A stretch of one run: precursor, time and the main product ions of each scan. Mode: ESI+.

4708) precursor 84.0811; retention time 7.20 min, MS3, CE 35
# main peaks [> 20 %]
56.050 / 84.081
# other peaks [≤ 20 %]
55.055 / 66.318 / 67.055 / 82.065

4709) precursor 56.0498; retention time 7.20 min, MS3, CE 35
# main peaks [> 20 %]
51.578 / 51.999

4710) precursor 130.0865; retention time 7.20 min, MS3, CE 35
# main peaks [> 20 %]
83.770 / 112.267

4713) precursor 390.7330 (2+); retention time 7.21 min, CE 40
# main peaks [> 20 %]
69.034 / 83.049 / 87.044 / 89.060 / 133.086
# other peaks [≤ 20 %]
55.055 / 73.029 / 99.044 / 111.044 / 178.270 / 178.289

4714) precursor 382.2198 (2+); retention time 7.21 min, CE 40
# main peaks [> 20 %]
69.034 / 83.049 / 87.044 / 89.060 / 133.086
# other peaks [≤ 20 %]
55.055 / 59.049 / 73.029 / 78.039 / 81.034 / 95.050 / 99.044 / 111.044 / 131.070 / 155.071 / 177.113 / 178.272 / 178.290

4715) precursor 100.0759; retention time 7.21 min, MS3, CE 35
# main peaks [> 20 %]
56.050 / 100.076
# other peaks [≤ 20 %]
80.256 / 82.065

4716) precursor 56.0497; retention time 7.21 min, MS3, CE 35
# main peaks [> 20 %]
56.050 / 56.186

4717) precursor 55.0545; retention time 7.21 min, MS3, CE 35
# main peaks [> 20 %]
52.415

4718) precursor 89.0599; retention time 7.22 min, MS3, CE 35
# main peaks [> 20 %]
70.124 / 86.821

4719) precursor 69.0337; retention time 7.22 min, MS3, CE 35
# main peaks [> 20 %]
52.779 / 69.034

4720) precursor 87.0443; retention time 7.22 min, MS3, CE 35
# main peaks [> 20 %]
51.660 / 52.434 / 53.550 / 53.859 / 60.574 / 61.672 / 64.086 / 68.747 / 74.188 / 76.170 / 80.687 / 80.832

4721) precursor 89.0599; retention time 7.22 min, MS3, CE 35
# main peaks [> 20 %]
50.062 / 53.419 / 57.649 / 59.337 / 63.546 / 63.948 / 65.144 / 67.723 / 68.710 / 70.296 / 73.291 / 73.481 / 77.747 / 78.628 / 83.133

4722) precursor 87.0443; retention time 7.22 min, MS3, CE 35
# main peaks [> 20 %]
51.025 / 51.688 / 51.870 / 52.089 / 54.098 / 54.357 / 55.046 / 57.043 / 58.045 / 62.228 / 63.042 / 63.074 / 66.199 / 70.654 / 71.574 / 78.849 / 84.539

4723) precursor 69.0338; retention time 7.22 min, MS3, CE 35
# main peaks [> 20 %]
50.378 / 51.898 / 53.732 / 55.834 / 57.707 / 58.256 / 60.954 / 65.535 / 66.727

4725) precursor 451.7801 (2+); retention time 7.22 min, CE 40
# main peaks [> 20 %]
89.060 / 133.086
# other peaks [≤ 20 %]
57.034 / 73.029 / 87.044 / 99.044 / 101.060 / 145.086 / 177.112

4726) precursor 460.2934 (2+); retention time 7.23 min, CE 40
# main peaks [> 20 %]
89.060 / 133.086
# other peaks [≤ 20 %]
57.034 / 73.029 / 87.044 / 99.044 / 101.060 / 145.086 / 177.112

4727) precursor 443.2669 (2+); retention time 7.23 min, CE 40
# main peaks [> 20 %]
89.060 / 133.086
# other peaks [≤ 20 %]
57.034 / 73.029 / 87.044 / 99.044 / 101.060 / 145.086 / 177.112

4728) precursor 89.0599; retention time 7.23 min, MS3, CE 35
# main peaks [> 20 %]
89.060

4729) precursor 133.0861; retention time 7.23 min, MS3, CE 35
# main peaks [> 20 %]
89.060
# other peaks [≤ 20 %]
69.530 / 115.324

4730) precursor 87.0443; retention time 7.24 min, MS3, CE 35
# main peaks [> 20 %]
60.498 / 65.184 / 66.617 / 80.635 / 87.044

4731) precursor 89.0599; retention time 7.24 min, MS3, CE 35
# main peaks [> 20 %]
72.019 / 74.805 / 77.004 / 87.379 / 89.060

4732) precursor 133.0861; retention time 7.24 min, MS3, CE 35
# main peaks [> 20 %]
89.060
# other peaks [≤ 20 %]
114.572 / 116.940

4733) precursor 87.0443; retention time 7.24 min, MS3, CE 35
# main peaks [> 20 %]
61.363 / 87.045

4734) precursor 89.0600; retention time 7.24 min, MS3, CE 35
# main peaks [> 20 %]
82.651 / 89.060

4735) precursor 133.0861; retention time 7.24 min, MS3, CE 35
# main peaks [> 20 %]
88.577 / 89.060

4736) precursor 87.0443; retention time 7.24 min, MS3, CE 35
# main peaks [> 20 %]
70.214 / 87.044

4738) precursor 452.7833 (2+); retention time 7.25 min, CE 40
# main peaks [> 20 %]
89.060 / 133.086
# other peaks [≤ 20 %]
57.034 / 73.029 / 87.044 / 90.063 / 99.044 / 101.060 / 134.090 / 145.086 / 177.112

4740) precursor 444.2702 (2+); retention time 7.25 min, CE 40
# main peaks [> 20 %]
89.060 / 133.086
# other peaks [≤ 20 %]
57.034 / 59.049 / 73.029 / 87.044 / 90.063 / 99.044 / 101.060 / 134.089 / 145.086 / 177.112

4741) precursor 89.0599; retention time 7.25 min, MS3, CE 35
# main peaks [> 20 %]
71.360 / 75.106 / 75.658 / 76.232 / 79.902 / 81.610 / 81.876

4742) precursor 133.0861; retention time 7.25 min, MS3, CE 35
# main peaks [> 20 %]
89.060

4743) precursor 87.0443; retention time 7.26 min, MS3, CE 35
# main peaks [> 20 %]
50.019 / 50.479 / 50.789 / 51.353 / 53.299 / 53.427 / 55.063 / 55.735 / 56.259 / 57.952 / 59.463 / 60.198 / 64.899 / 67.158 / 68.928 / 72.409 / 73.321 / 73.980 / 75.453 / 79.070 / 79.570 / 80.972 / 81.218 / 84.244

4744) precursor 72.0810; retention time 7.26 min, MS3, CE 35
# main peaks [> 20 %]
57.058 / 72.081
# other peaks [≤ 20 %]
55.055 / 55.515 / 56.050 / 70.066

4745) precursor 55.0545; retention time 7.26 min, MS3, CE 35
# main peaks [> 20 %]
50.635

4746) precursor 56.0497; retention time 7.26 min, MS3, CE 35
# main peaks [> 20 %]
56.050

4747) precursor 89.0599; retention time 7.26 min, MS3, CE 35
# main peaks [> 20 %]
60.534 / 62.498 / 63.571 / 66.579 / 73.140 / 74.781 / 74.808 / 74.957 / 75.064 / 76.198 / 81.864 / 83.307

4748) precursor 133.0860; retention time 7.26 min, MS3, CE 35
# main peaks [> 20 %]
57.773 / 64.979 / 75.828 / 80.254 / 80.435 / 81.368 / 83.423 / 83.558 / 84.037 / 89.060 / 91.341 / 94.743 / 99.879 / 100.549 / 101.437 / 104.593 / 107.040 / 114.819 / 126.883 / 126.980

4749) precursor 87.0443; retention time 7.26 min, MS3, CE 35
# main peaks [> 20 %]
51.567 / 52.390 / 52.821 / 53.281 / 59.620 / 59.628 / 62.421 / 62.698 / 64.218 / 64.809 / 65.682 / 68.397 / 76.698 / 77.358 / 81.784

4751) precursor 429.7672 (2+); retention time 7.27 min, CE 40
# main peaks [> 20 %]
89.060 / 133.086
# other peaks [≤ 20 %]
57.034 / 73.029 / 87.044 / 99.044 / 101.060 / 145.086 / 177.112

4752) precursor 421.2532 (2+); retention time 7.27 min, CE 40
# main peaks [> 20 %]
89.060 / 133.086
# other peaks [≤ 20 %]
57.034 / 59.049 / 73.029 / 87.044 / 99.044 / 101.060 / 145.086 / 177.112 / 178.275

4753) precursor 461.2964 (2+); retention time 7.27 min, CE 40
# main peaks [> 20 %]
89.060 / 133.086
# other peaks [≤ 20 %]
57.034 / 73.029 / 87.044 / 90.063 / 101.060 / 134.089 / 145.086 / 177.112

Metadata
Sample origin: Homo sapiens
Mass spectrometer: Thermo Fusion Tribrid Orbitrap
Material: feces
Extract: 80% methanol with 0.1% formic acid
Sample: chromatography: Reversed phase; BEH C18 column (2.1 × 100 mm, 1.7 µm particle size; ); treatment: defined diet
Study: Global profiling for human feces
Accession: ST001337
